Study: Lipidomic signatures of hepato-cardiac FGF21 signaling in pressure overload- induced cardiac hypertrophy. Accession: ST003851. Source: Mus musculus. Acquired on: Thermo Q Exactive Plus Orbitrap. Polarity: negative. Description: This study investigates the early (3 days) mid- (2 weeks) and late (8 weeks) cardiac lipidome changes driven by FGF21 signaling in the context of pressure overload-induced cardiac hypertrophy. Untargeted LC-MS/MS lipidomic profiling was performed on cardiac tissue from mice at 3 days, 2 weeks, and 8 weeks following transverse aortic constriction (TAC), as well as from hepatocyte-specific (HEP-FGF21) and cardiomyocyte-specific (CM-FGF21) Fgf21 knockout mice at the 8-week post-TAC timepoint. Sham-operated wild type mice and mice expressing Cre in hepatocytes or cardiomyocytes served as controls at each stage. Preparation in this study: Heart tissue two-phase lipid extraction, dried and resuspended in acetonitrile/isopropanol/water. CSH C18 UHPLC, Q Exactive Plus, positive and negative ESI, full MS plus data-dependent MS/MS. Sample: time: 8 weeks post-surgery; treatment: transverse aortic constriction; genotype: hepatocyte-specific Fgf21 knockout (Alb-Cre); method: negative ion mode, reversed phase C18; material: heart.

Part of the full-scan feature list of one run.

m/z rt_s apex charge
201.940 405 3.1e5 -
497.025 405 1.1e5 -
964.466 405 1.0e5 1
529.031 405 9.7e4 -
323.014 405 8.4e4 -
565.049 405 8.4e4 -
353.025 405 8.0e4 -
298.996 405 7.1e4 -
561.037 405 6.9e4 -
353.005 405 6.7e4 -
411.046 405 6.5e4 -
1023.426 405 5.9e4 -
198.941 406 2.7e5 -
218.988 406 1.2e5 -
742.523 406 1.1e5 -
709.647 406 9.6e4 1
479.034 406 8.9e4 -
1024.426 406 8.4e4 -
368.999 406 7.4e4 -
369.036 406 7.3e4 -
235.145 406 6.1e4 -
537.018 406 5.9e4 -
948.471 406 2.5e5 1
355.020 406 1.2e5 -
178.858 406 9.8e4 -
805.504 406 9.8e4 -
593.044 406 7.3e4 -
403.021 406 6.6e4 -
545.026 406 6.6e4 -
417.018 406 6.0e4 -
942.554 407 1.6e5 1
976.507 407 1.2e5 -
822.567 407 1.2e5 -
818.550 407 9.6e4 -
305.023 407 8.9e4 -
405.017 407 8.5e4 -
152.996 407 7.8e4 -
671.036 407 6.9e4 -
697.050 407 6.6e4 -
435.027 407 6.5e4 -
691.041 407 6.2e4 -
225.124 407 6.2e4 -
533.043 407 6.1e4 -
154.991 407 6.1e4 -
569.024 407 6.0e4 -
768.556 408 3.1e5 1
886.440 408 8.9e4 -
846.570 408 8.1e4 -
557.025 408 7.4e4 -
257.005 408 7.3e4 -
917.393 408 7.0e4 -
230.987 408 6.5e4 -
1026.427 408 6.4e4 1
451.003 408 6.3e4 -
178.858 409 1.4e5 -
487.021 409 8.8e4 -
918.392 409 6.6e4 -
977.507 409 2.0e5 1
914.389 409 1.3e5 1
874.561 409 1.2e5 1
913.390 409 1.1e5 -
910.390 409 9.9e4 -
895.554 409 9.6e4 -
397.031 409 7.1e4 -
433.012 409 6.3e4 -
912.389 409 6.2e4 -
845.567 410 1.9e5 -
916.390 410 1.7e5 -
896.563 410 9.3e4 -
579.028 410 6.6e4 -
777.549 410 6.6e4 -
887.438 410 2.0e5 -
186.998 410 9.1e4 -
854.428 410 7.3e4 -
483.046 410 6.3e4 -
172.889 410 6.1e4 -
851.565 411 2.6e5 -
894.551 411 1.2e5 -
192.988 411 9.1e4 -
611.034 411 7.3e4 -
547.022 411 6.2e4 -
762.601 412 2.1e5 -
164.888 412 1.2e5 -
415.021 412 9.3e4 -
840.622 412 8.2e4 -
236.995 412 7.3e4 -
469.030 412 7.2e4 -
639.029 412 6.8e4 -
206.988 412 6.1e4 -
551.033 412 6.0e4 -
890.593 412 2.3e5 1
734.514 412 1.0e5 -
176.858 412 8.8e4 -
162.998 412 7.2e4 -
365.025 412 7.0e4 -
235.000 412 6.0e4 -
501.036 412 6.0e4 -
521.044 412 6.0e4 -
178.858 413 1.3e5 -
241.010 413 1.1e5 -
